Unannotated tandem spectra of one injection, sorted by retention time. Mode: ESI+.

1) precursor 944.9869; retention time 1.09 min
strong (>30%): 134.9891 153.0649 203.0450 307.1873 367.0753 680.7683 689.3374 770.6356 776.5349 811.4908

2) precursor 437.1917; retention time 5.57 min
strong (>30%): 437.1924
medium (5-30%): 103.0422 105.0518 120.0829 127.0412 135.1020 174.0413 187.0994 226.1649 303.1178

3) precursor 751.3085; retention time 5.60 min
strong (>30%): 437.1943 438.1954
medium (5-30%): 104.0924 211.8516 337.1836 363.0527 368.7030 427.3137 453.3017 474.2296

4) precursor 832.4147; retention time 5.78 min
strong (>30%): 361.0722
medium (5-30%): 203.0455 361.1230 362.0746 363.0725 427.3531 832.4132
weak (<5%): 170.0856 204.0487 364.0722

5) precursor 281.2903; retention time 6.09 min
strong (>30%): 281.2905
medium (5-30%): 84.0544 97.0625 98.0705 119.0720 133.0441 149.0190 156.0799 185.0818 222.0728

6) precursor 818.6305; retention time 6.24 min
strong (>30%): 401.3059 418.3303 423.2853
medium (5-30%): 147.1078 314.8681 343.2657 365.2774 383.2912 384.2948 402.3068

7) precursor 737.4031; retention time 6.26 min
strong (>30%): 337.1025
medium (5-30%): 119.9938 212.0775 235.0157 335.1754 338.1061 360.8229 410.0764 423.2875 515.2844

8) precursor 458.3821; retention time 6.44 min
strong (>30%): 458.3809
medium (5-30%): 84.9519 99.0673 102.0437 149.1232 171.0749 189.1227 200.1094 368.2603 389.1362

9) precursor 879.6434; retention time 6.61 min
strong (>30%): 451.3176 452.3203
medium (5-30%): 449.2995 450.3016 453.3206

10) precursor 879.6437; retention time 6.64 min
strong (>30%): 451.3164 452.3187
medium (5-30%): 449.2947 453.3299 492.3455
weak (<5%): 124.0341 125.0169 447.2789 451.1284 454.3291

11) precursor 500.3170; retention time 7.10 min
strong (>30%): 500.3166
medium (5-30%): 95.0735 119.0722 133.0924 134.0574 182.0520 248.1022 249.1052 336.1952 442.2787

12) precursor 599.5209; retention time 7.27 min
strong (>30%): 311.2529
medium (5-30%): 134.9959 176.1010 183.1103 242.2782 251.1456 312.2593 399.2397 417.2282 417.3013

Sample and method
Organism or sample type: Porites
MS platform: maXis
Study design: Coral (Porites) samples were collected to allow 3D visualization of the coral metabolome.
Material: coral tissue
Project: 3D Coral Metabolomics
MassIVE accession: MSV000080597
